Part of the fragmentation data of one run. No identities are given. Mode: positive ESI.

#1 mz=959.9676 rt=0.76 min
250.939 5
268.914 5
327.206 6
352.930 7
353.909 3
357.917 5
714.039 3
825.974 13
826.024 6
829.108 6
858.593 4
922.001 5
957.973 12
959.969 100

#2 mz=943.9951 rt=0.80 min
202.252 4
480.478 6
521.841 6
657.976 11
746.388 3
827.917 5
902.010 4
940.975 2
943.994 100

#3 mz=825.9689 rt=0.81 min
186.955 8
200.955 10
207.997 11
246.917 8
255.917 10
265.903 12
458.935 9
467.937 7
472.771 7
528.678 9
563.120 8
581.922 7
693.964 16
825.968 100

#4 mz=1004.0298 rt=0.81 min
317.815 9
560.650 18
563.946 10
676.251 19
677.995 10
678.888 9
851.848 11
902.916 8
906.543 6
943.991 100
944.993 32
945.065 9
945.974 15
946.987 6

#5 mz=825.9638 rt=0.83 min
191.959 13
245.896 22
263.899 12
272.878 16
283.097 12
471.921 22
559.948 11
561.932 22
581.805 12
581.933 15
583.919 12
599.131 12
693.947 20
825.972 100

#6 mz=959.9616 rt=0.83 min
647.885 13
657.979 10
721.749 6
781.867 8
941.002 9
956.315 10
958.000 18
959.968 100

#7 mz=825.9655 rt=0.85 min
250.923 12
266.879 17
270.956 17
299.932 13
329.969 13
337.898 11
581.864 16
582.369 17
677.963 11
693.933 19
695.959 12
696.935 16
807.994 12
825.960 100

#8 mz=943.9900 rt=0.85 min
377.876 9
385.883 7
480.991 8
655.959 5
677.881 5
677.965 4
678.885 7
795.100 3
866.092 3
944.001 100

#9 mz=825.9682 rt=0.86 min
264.894 12
337.902 19
338.868 10
358.910 11
359.912 12
429.900 10
433.937 11
449.893 7
469.923 13
470.943 11
581.919 11
582.814 8
582.953 10
825.962 100

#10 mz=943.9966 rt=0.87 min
253.954 7
302.911 4
321.927 4
377.892 6
397.890 6
453.945 5
519.162 5
539.133 7
565.962 3
603.031 5
768.741 3
902.020 4
941.439 6
943.993 100

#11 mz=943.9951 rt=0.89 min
320.928 7
413.914 7
416.799 4
451.956 3
453.954 5
454.946 2
566.920 4
606.767 6
684.648 4
746.888 3
846.891 4
902.024 3
943.991 100

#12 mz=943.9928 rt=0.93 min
341.923 6
545.917 3
545.959 6
659.254 5
716.120 5
849.935 6
851.851 4
901.978 5
940.968 12
941.041 4
943.995 100

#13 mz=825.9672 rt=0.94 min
228.906 6
229.922 9
245.894 18
266.886 7
321.939 6
335.919 7
337.903 6
342.909 9
359.903 6
463.957 6
581.943 9
622.025 6
693.950 9
825.970 100

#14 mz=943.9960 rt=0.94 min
250.910 12
273.928 6
320.888 3
340.940 6
462.984 6
545.960 5
550.242 4
572.694 3
677.768 6
769.967 4
901.996 6
943.985 100

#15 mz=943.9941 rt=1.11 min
278.908 5
287.110 4
288.055 4
424.980 7
509.918 6
545.952 5
622.024 2
623.027 3
686.466 2
769.928 3
790.946 3
902.050 3
926.742 2
943.993 100

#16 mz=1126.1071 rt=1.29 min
117.054 9
188.038 9
188.068 83
189.068 18
205.097 100
206.099 20
206.817 8
250.882 9
319.924 8
789.980 11
921.835 8
922.010 76
922.092 8
923.002 9

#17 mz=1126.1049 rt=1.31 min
146.057 7
170.060 9
188.072 54
189.082 7
205.097 100
206.103 20
250.130 9
257.026 10
321.931 10
677.613 7
789.994 8
922.006 57
922.064 16
923.015 18

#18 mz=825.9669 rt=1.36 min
227.934 8
266.882 15
308.889 11
315.922 10
317.939 12
329.931 8
469.904 15
563.894 10
622.038 15
654.986 8
693.914 18
695.905 11
790.025 9
825.963 100

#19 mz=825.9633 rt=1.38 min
205.098 31
229.920 11
238.964 13
254.928 10
275.916 12
310.840 10
378.890 10
452.937 19
467.920 10
469.911 11
693.933 23
695.964 14
696.935 13
825.960 100

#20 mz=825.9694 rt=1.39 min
167.914 9
206.092 10
216.964 8
287.945 9
337.892 8
337.914 8
355.903 10
413.981 9
467.917 9
559.958 8
579.487 8
622.036 7
694.980 9
825.967 100

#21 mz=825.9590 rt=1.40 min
245.895 8
250.907 9
266.880 8
299.925 8
309.906 8
336.873 8
337.897 9
342.389 9
373.918 7
469.924 12
581.935 17
596.997 9
622.030 8
825.970 100

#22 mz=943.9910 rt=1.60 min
249.929 5
433.950 7
516.758 5
565.956 7
578.026 4
644.007 4
751.302 4
789.003 3
901.988 11
902.030 6
939.642 4
940.994 5
941.505 6
943.990 100

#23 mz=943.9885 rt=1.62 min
93.944 5
299.919 9
303.894 8
350.780 8
363.108 7
441.849 4
453.932 7
677.950 6
790.005 4
826.602 6
902.993 3
943.981 100

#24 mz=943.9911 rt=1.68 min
250.911 2
410.822 6
453.967 4
462.012 5
558.452 4
638.005 2
677.964 5
679.978 4
769.975 3
789.980 3
790.029 3
926.839 2
941.981 4
943.989 100

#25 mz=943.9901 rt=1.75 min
322.225 8
326.994 7
480.490 6
560.661 9
563.983 5
769.944 7
789.972 8
790.018 5
791.015 6
838.163 5
902.990 6
941.471 7
941.953 8
943.993 100

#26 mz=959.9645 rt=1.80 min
259.939 17
283.103 20
348.960 20
355.197 14
430.856 19
557.031 25
566.945 25
641.835 16
691.941 16
777.927 22
789.987 27
825.979 16
958.003 17
959.959 100

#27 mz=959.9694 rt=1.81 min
272.940 23
331.235 22
341.063 15
424.443 19
480.197 19
622.919 19
637.912 14
644.021 19
828.013 20
904.031 20
911.697 18
942.030 18
958.016 20
959.971 100

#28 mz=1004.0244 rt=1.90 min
283.108 11
354.882 7
586.857 8
594.601 7
594.838 11
700.968 8
789.998 10
799.709 8
943.897 13
943.983 100
944.981 23
945.025 14
945.979 9
946.044 10

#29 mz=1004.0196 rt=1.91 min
283.106 9
333.162 4
339.940 7
390.807 4
461.178 5
639.450 6
794.944 4
921.951 7
943.806 6
943.993 100
944.976 21
945.976 12
946.051 10
1001.281 7

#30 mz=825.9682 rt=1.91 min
248.921 8
263.876 9
278.981 7
469.924 19
508.785 8
581.928 16
600.975 14
693.905 19
693.954 7
696.001 11
777.905 7
809.063 9
823.003 9
825.964 100

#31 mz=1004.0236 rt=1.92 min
283.094 7
320.937 6
549.102 6
554.885 11
565.978 9
615.156 10
728.823 6
743.820 7
927.178 6
943.882 5
943.996 100
944.996 27
946.015 5
994.724 7

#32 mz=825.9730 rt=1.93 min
228.909 6
277.895 6
320.914 5
341.904 7
444.969 5
561.930 8
581.957 5
583.910 12
601.925 5
635.141 7
673.938 8
693.953 4
701.284 10
825.962 100

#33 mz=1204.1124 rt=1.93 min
240.920 9
283.102 100
284.109 25
286.116 8
301.124 8
317.200 8
533.869 6
561.151 8
741.106 11
749.262 7
943.910 10
943.985 96
944.996 20
945.991 8

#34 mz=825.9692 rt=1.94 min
245.881 11
256.957 7
263.904 12
272.946 12
336.659 7
337.892 7
358.895 10
427.919 8
449.911 8
469.862 9
693.945 14
696.873 8
821.995 10
825.969 100

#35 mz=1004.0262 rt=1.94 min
186.049 10
197.122 10
283.084 20
283.117 20
417.130 15
451.936 9
463.841 11
516.732 11
530.845 12
593.953 9
710.151 12
943.990 100
945.021 24
946.009 23

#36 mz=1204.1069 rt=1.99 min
283.101 84
284.110 10
285.111 5
297.171 6
597.935 4
611.125 4
925.857 5
943.995 100
944.921 4
944.975 12
945.421 3
946.019 10
947.993 5
1006.934 4

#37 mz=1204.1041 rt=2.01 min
283.104 62
284.083 8
284.115 13
421.024 5
478.492 5
484.906 5
581.645 5
751.886 7
943.988 100
944.862 6
945.012 14
945.988 6
946.998 6
1021.592 5

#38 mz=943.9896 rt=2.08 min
236.958 8
341.923 6
374.102 5
377.983 7
480.489 7
545.964 6
566.812 6
566.947 5
604.835 6
648.815 5
787.980 6
897.955 7
915.927 5
943.986 100

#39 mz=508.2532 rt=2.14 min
110.069 9
228.106 10
235.128 12
257.026 3
350.172 8
391.218 10
419.188 7
419.223 3
437.174 6
444.255 8
492.156 4
508.254 100

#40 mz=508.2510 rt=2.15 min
110.070 35
176.074 10
209.904 6
227.111 32
254.898 7
296.980 5
391.196 13
412.003 6
437.194 7
490.255 9
508.250 100

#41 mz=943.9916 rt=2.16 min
276.131 4
283.019 4
320.979 2
453.954 4
470.268 5
500.855 2
507.369 4
563.197 2
563.990 3
580.527 2
658.968 4
789.980 7
883.098 6
943.987 100

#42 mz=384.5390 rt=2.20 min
110.073 22
120.061 26
155.080 53
176.082 23
183.151 47
195.071 27
211.143 36
217.119 100
244.156 30
249.106 32
252.169 24
266.122 52
267.128 26
296.162 43

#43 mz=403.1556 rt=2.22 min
147.077 18
194.994 5
215.127 28
276.132 17
297.196 18
366.169 14
385.182 15
389.162 21
403.156 100

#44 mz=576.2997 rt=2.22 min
183.149 24
185.090 29
217.125 100
235.116 61
253.146 23
256.151 30
266.121 31
314.166 94
315.172 28
319.204 24
335.191 24
363.179 57
500.247 24
576.294 23

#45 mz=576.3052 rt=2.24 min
110.073 22
167.112 16
218.139 13
235.124 16
236.123 18
266.116 19
267.127 16
270.136 13
314.173 100
348.148 16
363.187 22
374.129 13
391.151 14
574.334 15

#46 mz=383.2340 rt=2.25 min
101.070 25
110.069 16
155.097 17
213.125 17
215.136 22
217.111 62
235.127 16
264.209 16
266.126 100
296.162 58
314.174 61
314.668 16
363.167 18
379.185 17

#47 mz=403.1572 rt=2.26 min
130.046 9
148.053 2
215.141 4
219.103 7
272.321 13
291.016 9
319.068 6
341.242 10
382.915 5
403.162 100

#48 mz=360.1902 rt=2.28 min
83.926 7
116.071 17
126.058 9
202.096 5
217.131 34
218.144 6
245.085 10
245.128 100
246.126 4
263.144 19
264.155 7
306.131 7
321.190 6
337.193 7

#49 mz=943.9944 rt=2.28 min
226.084 3
240.972 6
296.108 4
313.106 7
354.958 5
482.863 13
525.914 5
545.926 5
572.871 6
606.861 6
621.919 5
901.978 7
922.050 6
943.984 100

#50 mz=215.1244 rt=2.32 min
90.901 13
91.054 16
116.070 18
215.125 100

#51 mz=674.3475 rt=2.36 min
147.076 29
233.127 22
244.128 100
245.137 16
261.128 12
268.166 13
403.242 9
406.781 10
418.108 11
486.232 12
495.235 10
505.250 23
628.375 16
674.338 63

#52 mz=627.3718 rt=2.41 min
129.109 16
166.054 13
201.118 15
208.113 17
244.132 13
278.160 25
345.192 15
387.206 11
411.260 17
443.104 14
560.274 23
624.043 19
625.273 17
627.380 100

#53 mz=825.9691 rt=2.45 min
247.966 10
248.911 7
259.967 10
265.905 7
268.083 8
319.928 8
321.921 9
335.913 7
337.164 7
357.905 17
500.295 7
581.917 16
693.957 9
825.964 100

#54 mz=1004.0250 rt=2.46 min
374.177 12
430.027 13
507.205 11
515.069 9
726.905 9
728.769 9
770.935 12
804.285 15
881.134 11
890.431 8
943.985 100
944.985 22
945.951 16
945.988 18

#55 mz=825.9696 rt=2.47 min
228.907 13
245.894 14
249.072 14
254.973 18
260.977 14
284.885 17
337.897 13
369.212 19
386.093 14
469.921 20
523.943 14
621.998 15
694.958 16
825.960 100

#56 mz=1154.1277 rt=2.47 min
284.828 8
404.124 9
576.830 8
644.007 10
674.680 8
708.290 9
864.556 9
888.312 7
943.987 100
945.003 21
945.991 10
964.956 9
1046.431 7
1078.567 7

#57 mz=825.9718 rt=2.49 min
201.902 12
245.888 8
259.944 8
337.882 11
340.938 8
355.908 10
357.899 7
433.090 7
449.910 8
450.934 7
469.936 8
513.153 7
693.951 6
825.967 100

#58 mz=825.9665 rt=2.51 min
225.000 18
227.076 18
227.920 19
245.895 44
250.903 18
312.904 17
335.903 17
357.907 29
358.886 22
377.873 19
422.216 18
469.919 32
693.922 38
825.959 100

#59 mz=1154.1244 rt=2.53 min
237.078 8
253.139 7
476.192 9
491.222 11
495.179 9
723.925 11
744.611 10
836.857 8
871.287 7
943.918 15
943.989 100
944.940 10
944.998 38
945.061 8

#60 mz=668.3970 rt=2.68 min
230.097 12
231.094 40
244.110 14
259.134 17
271.160 12
299.081 14
339.206 21
365.261 13
409.259 12
417.177 15
555.312 57
557.328 21
575.111 17
668.405 100

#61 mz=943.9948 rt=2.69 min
286.100 9
308.897 9
424.462 11
460.183 6
541.183 8
558.249 6
566.935 9
601.535 10
682.246 7
717.255 6
751.943 9
879.049 8
889.192 6
943.981 100

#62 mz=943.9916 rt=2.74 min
242.912 8
264.064 5
278.846 7
361.949 7
417.211 6
433.034 5
522.235 6
553.995 7
664.159 5
687.281 7
790.003 5
923.436 6
941.003 11
943.987 100

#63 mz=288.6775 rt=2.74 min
110.070 56
116.068 100
156.071 10
178.135 15
206.127 10
212.097 12
223.052 6
223.153 29
224.152 12
235.132 12
251.144 11
253.160 13
266.961 6
287.147 13

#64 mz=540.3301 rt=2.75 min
183.148 30
198.068 15
211.140 19
228.906 22
233.118 13
272.937 16
331.198 18
424.472 17
427.253 43
454.943 16
472.948 15
480.452 20
507.983 15
540.337 100

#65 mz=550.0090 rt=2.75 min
95.012 16
133.961 19
181.110 16
183.155 21
185.093 19
211.135 19
212.099 33
229.152 100
239.139 22
309.146 22
325.195 19
361.010 20
440.247 46
509.996 17

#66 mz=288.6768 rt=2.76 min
93.042 7
110.072 57
111.072 8
116.071 100
178.132 17
206.128 9
223.153 41
224.157 8
225.156 6
229.148 7
251.150 55
252.149 19
255.164 8
287.158 7

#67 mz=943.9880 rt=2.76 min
190.120 9
346.141 10
398.752 7
399.061 8
437.158 7
541.789 7
567.018 9
601.997 9
615.295 7
621.167 11
636.250 8
698.943 8
899.348 7
943.998 100

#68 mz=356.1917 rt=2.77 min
99.045 11
132.103 8
194.085 8
197.130 14
218.165 10
258.095 8
265.120 5
271.141 34
272.142 8
313.960 7
325.205 14
331.174 5
356.192 100

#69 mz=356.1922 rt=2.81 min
179.120 5
197.130 11
198.121 6
201.134 7
218.148 9
227.137 4
269.170 9
301.109 7
310.288 2
318.159 7
350.063 6
356.194 100

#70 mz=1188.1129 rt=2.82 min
239.065 3
267.110 100
268.115 11
269.112 3
269.228 5
613.259 2
701.023 3
853.476 3
943.723 3
943.894 4
943.991 45
944.988 10
946.041 2
1185.932 4

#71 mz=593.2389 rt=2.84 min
128.072 7
187.109 9
231.077 8
262.132 7
291.068 4
329.145 9
348.244 7
354.988 12
356.440 7
371.159 5
379.212 8
448.136 5
591.357 5
593.237 100

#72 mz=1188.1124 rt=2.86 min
83.020 11
267.064 7
267.109 100
268.112 8
528.248 9
613.765 9
644.001 9
716.333 8
794.101 8
870.241 9
920.846 7
943.880 7
943.998 75
944.994 16

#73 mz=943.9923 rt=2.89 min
115.030 9
412.805 6
506.723 9
510.067 4
565.970 6
631.275 12
669.915 5
710.367 7
729.806 4
731.837 5
790.977 6
845.171 5
901.984 8
943.999 100

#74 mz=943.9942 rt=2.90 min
217.101 9
396.883 11
399.889 7
400.774 9
505.220 8
513.073 9
627.290 8
657.591 10
659.002 12
677.972 12
679.976 7
788.467 7
790.010 8
943.993 100

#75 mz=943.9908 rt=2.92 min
306.083 9
356.202 5
381.213 6
420.123 9
450.119 7
482.217 8
483.896 5
663.866 5
713.327 5
723.417 5
869.946 13
886.439 6
901.996 5
943.997 100

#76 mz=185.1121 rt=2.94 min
175.530 11
185.112 100

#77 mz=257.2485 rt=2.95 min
85.098 5
120.082 29
126.123 23
196.102 20
234.951 11
252.051 8
257.245 100

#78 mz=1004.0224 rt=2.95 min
181.042 6
342.096 5
348.983 8
390.754 8
415.064 10
460.978 9
495.253 7
536.035 7
562.244 9
637.932 12
638.299 6
943.916 12
944.000 100
944.995 31

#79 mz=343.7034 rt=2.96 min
86.094 7
120.073 8
156.093 8
169.104 10
183.147 16
186.136 7
197.105 14
214.088 8
214.132 23
225.100 9
229.155 100
230.155 26
311.174 6
324.166 6

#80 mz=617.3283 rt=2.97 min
147.074 11
155.073 11
173.125 17
183.150 17
201.131 11
259.085 13
275.150 12
316.187 27
451.188 13
503.207 14
516.269 12
534.243 13
577.273 15
617.324 100

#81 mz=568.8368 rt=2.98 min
157.057 4
181.109 4
185.096 5
198.122 5
225.126 5
226.118 20
228.170 6
230.113 100
231.116 16
329.184 9
339.202 17
340.199 4
468.244 10
566.365 4

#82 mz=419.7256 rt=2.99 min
127.083 4
155.087 7
183.149 5
213.090 10
217.142 5
230.078 5
230.115 100
231.114 18
245.137 6
252.134 5
314.176 4
325.188 4
337.221 11
365.217 22

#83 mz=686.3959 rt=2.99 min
169.101 18
180.065 28
197.108 26
198.067 20
207.121 20
291.145 29
294.168 29
299.181 17
310.216 18
314.675 25
365.223 17
557.260 18
670.395 21
686.392 100

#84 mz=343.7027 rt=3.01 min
112.085 20
155.078 34
157.109 25
183.152 27
186.138 23
217.110 28
229.153 100
261.141 20
264.147 31
269.170 27
272.927 20
274.166 23
293.171 22
303.986 32

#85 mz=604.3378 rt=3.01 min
147.071 15
173.128 14
226.119 13
248.126 23
308.198 12
340.163 33
341.164 8
409.248 8
425.250 9
453.248 16
458.259 8
555.314 100
556.314 36
557.316 11

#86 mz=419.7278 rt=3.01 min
116.071 21
133.050 10
184.140 10
185.154 10
188.141 12
230.115 100
231.112 14
245.128 14
253.129 12
337.215 9
339.227 13
344.115 10
350.880 9
365.223 11

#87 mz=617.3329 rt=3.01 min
147.065 24
173.129 100
226.121 44
248.121 49
250.136 27
263.130 24
298.181 23
316.190 42
337.195 25
362.153 24
447.232 55
515.274 32
577.291 36
597.333 24

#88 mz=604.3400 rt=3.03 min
130.044 5
147.077 9
173.128 8
226.117 14
230.110 6
248.122 46
340.162 21
391.240 6
409.247 5
453.245 6
458.257 9
555.313 100
556.317 27
557.333 6

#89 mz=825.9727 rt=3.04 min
116.067 15
229.154 10
252.150 10
266.894 10
337.899 11
360.885 10
379.666 11
389.915 12
447.220 12
469.906 13
469.944 10
493.137 12
693.934 25
825.962 100

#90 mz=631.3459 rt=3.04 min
102.052 23
183.149 68
193.088 16
201.113 22
221.137 18
284.150 28
313.137 18
330.212 33
400.181 18
407.166 17
455.257 20
476.147 17
628.359 23
631.343 100

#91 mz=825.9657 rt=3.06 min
245.940 16
247.148 16
257.122 16
299.151 16
429.903 16
449.930 20
469.927 18
579.943 19
583.172 14
596.238 13
633.288 18
789.999 17
824.413 13
825.969 100

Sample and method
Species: Staphylococcus aureus
Instrument: maXis
Preparation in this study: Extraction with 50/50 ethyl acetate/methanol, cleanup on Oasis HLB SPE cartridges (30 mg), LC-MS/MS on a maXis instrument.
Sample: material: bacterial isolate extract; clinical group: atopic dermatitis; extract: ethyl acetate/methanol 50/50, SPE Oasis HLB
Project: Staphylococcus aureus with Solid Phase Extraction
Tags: metabolomics, LC-MS
